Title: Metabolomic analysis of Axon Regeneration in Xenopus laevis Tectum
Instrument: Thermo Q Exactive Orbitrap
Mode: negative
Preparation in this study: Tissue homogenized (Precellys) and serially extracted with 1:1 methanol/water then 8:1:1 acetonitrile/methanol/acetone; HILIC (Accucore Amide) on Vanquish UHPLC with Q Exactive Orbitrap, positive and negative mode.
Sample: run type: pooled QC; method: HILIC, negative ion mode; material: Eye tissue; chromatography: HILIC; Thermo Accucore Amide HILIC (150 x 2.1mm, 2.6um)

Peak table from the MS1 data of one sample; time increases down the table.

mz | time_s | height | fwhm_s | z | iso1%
237.099 | 182 | 1.7e3 | 23 | - | -
199.729 | 182 | 1.7e3 | 24 | - | -
395.176 | 182 | 1.7e3 | 22 | - | -
272.045 | 182 | 1.6e3 | 26 | - | -
183.834 | 182 | 1.4e3 | 38 | - | -
484.264 | 182 | 1.4e3 | 23 | - | -
293.180 | 182 | 1.3e3 | 38 | - | -
294.982 | 184 | 9.3e3 | 102 | - | -
146.938 | 184 | 6.6e3 | 17 | - | -
185.865 | 184 | 5.3e3 | 19 | - | -
216.877 | 184 | 5.1e3 | 12 | - | -
215.868 | 184 | 4.2e3 | 44 | - | -
225.897 | 184 | 4.1e3 | 35 | - | -
312.973 | 184 | 3.5e3 | 82 | - | -
159.878 | 184 | 2.7e3 | 16 | - | -
169.873 | 184 | 2.5e3 | 26 | - | -
195.884 | 184 | 2.1e3 | 30 | - | -
261.813 | 184 | 2.0e3 | 32 | - | -
112.992 | 184 | 1.8e3 | 21 | - | -
257.919 | 184 | 1.7e3 | 21 | - | -
409.192 | 184 | 1.6e3 | 24 | - | -
177.844 | 186 | 6.8e3 | 29 | - | -
195.817 | 186 | 6.7e3 | 27 | - | -
131.035 | 186 | 4.2e3 | 42 | - | -
145.949 | 186 | 3.7e3 | 29 | - | -
384.936 | 186 | 2.7e3 | 17 | - | -
227.130 | 186 | 2.3e3 | 21 | - | -
245.793 | 186 | 2.1e3 | 27 | - | -
236.081 | 188 | 8.4e3 | 63 | - | -
173.094 | 188 | 7.9e3 | 29 | - | -
316.948 | 188 | 7.2e3 | 18 | - | -
264.935 | 188 | 6.4e3 | 17 | - | -
196.947 | 188 | 5.6e3 | 26 | - | -
161.849 | 188 | 5.5e3 | 14 | - | -
172.064 | 188 | 5.1e3 | 17 | - | -
223.849 | 188 | 4.6e3 | 23 | - | -
172.074 | 188 | 4.5e3 | 12 | - | -
126.904 | 188 | 2.6e3 | 53 | - | -
219.013 | 188 | 2.5e3 | 8 | - | -
206.921 | 188 | 2.1e3 | 40 | - | -
405.205 | 188 | 2.1e3 | 33 | - | -
302.029 | 188 | 2.0e3 | 25 | - | -
400.910 | 188 | 2.0e3 | 26 | - | -
209.004 | 188 | 1.9e3 | 152 | - | -
116.024 | 188 | 1.9e3 | 8 | - | -
113.993 | 188 | 1.7e3 | 89 | - | -
190.997 | 188 | 1.4e3 | 30 | - | -
172.111 | 191 | 5.0e3 | 18 | - | -
851.565 | 193 | 1.1e3 | 16 | - | -
124.983 | 193 | 1.0e3 | 14 | - | -
247.063 | 196 | 1.4e3 | 15 | - | -
248.961 | 198 | 1.8e4 | 8 | - | -
105.018 | 198 | 1.3e4 | 10 | - | -
138.859 | 198 | 1.3e4 | 15 | - | -
245.947 | 198 | 9.7e3 | 48 | - | -
234.988 | 198 | 9.6e3 | 17 | - | -
197.031 | 198 | 8.4e3 | 18 | - | -
196.947 | 198 | 5.6e3 | 8 | - | -
137.008 | 198 | 5.6e3 | 8 | - | -
185.022 | 198 | 5.3e3 | 26 | - | -
187.002 | 198 | 4.6e3 | 11 | - | -
259.963 | 198 | 4.1e3 | 37 | - | -
195.051 | 198 | 3.8e3 | 46 | - | -
265.019 | 198 | 3.6e3 | 24 | - | -
212.041 | 198 | 2.1e3 | 8 | - | -
276.099 | 198 | 1.7e3 | 11 | - | -
163.005 | 198 | 1.7e3 | 19 | - | -
187.019 | 198 | 1.5e3 | 8 | - | -
281.969 | 198 | 1.4e3 | 24 | - | -
236.985 | 200 | 2.5e3 | 17 | - | -
850.561 | 200 | 2.0e3 | 45 | - | -
261.100 | 200 | 9.3e2 | 13 | - | -
776.547 | 208 | 4.0e3 | 33 | - | -
184.019 | 208 | 1.2e3 | 10 | - | -
195.805 | 210 | 6.6e3 | 21 | - | -
218.103 | 210 | 2.6e3 | 14 | - | -
288.088 | 210 | 2.3e3 | 14 | - | -
188.981 | 210 | 2.3e3 | 33 | - | -
226.135 | 210 | 1.4e3 | 16 | - | -
432.097 | 210 | 1.3e3 | 16 | - | -
87.725 | 210 | 1.2e3 | 23 | - | -
165.018 | 210 | 1.2e3 | 10 | - | -
84.989 | 212 | 1.1e4 | 10 | - | -
804.578 | 212 | 5.1e3 | 39 | - | -
90.992 | 212 | 3.5e3 | 38 | - | -
92.927 | 212 | 2.7e3 | 12 | - | -
286.089 | 212 | 2.7e3 | 23 | - | -
103.003 | 212 | 2.0e3 | 37 | - | -
197.799 | 212 | 1.9e3 | 13 | - | -
91.019 | 212 | 1.5e3 | 17 | - | -
146.045 | 212 | 1.1e3 | 23 | - | -
148.952 | 214 | 8.2e3 | 10 | - | -
273.828 | 214 | 4.4e3 | 24 | - | -
337.082 | 214 | 4.3e3 | 19 | - | -
436.072 | 214 | 2.9e3 | 21 | - | -
118.991 | 214 | 2.8e3 | 31 | - | -
821.567 | 214 | 1.3e3 | 20 | - | -
226.824 | 216 | 7.2e3 | 19 | - | -
244.807 | 216 | 2.4e3 | 15 | - | -
165.905 | 216 | 2.3e3 | 48 | - | -
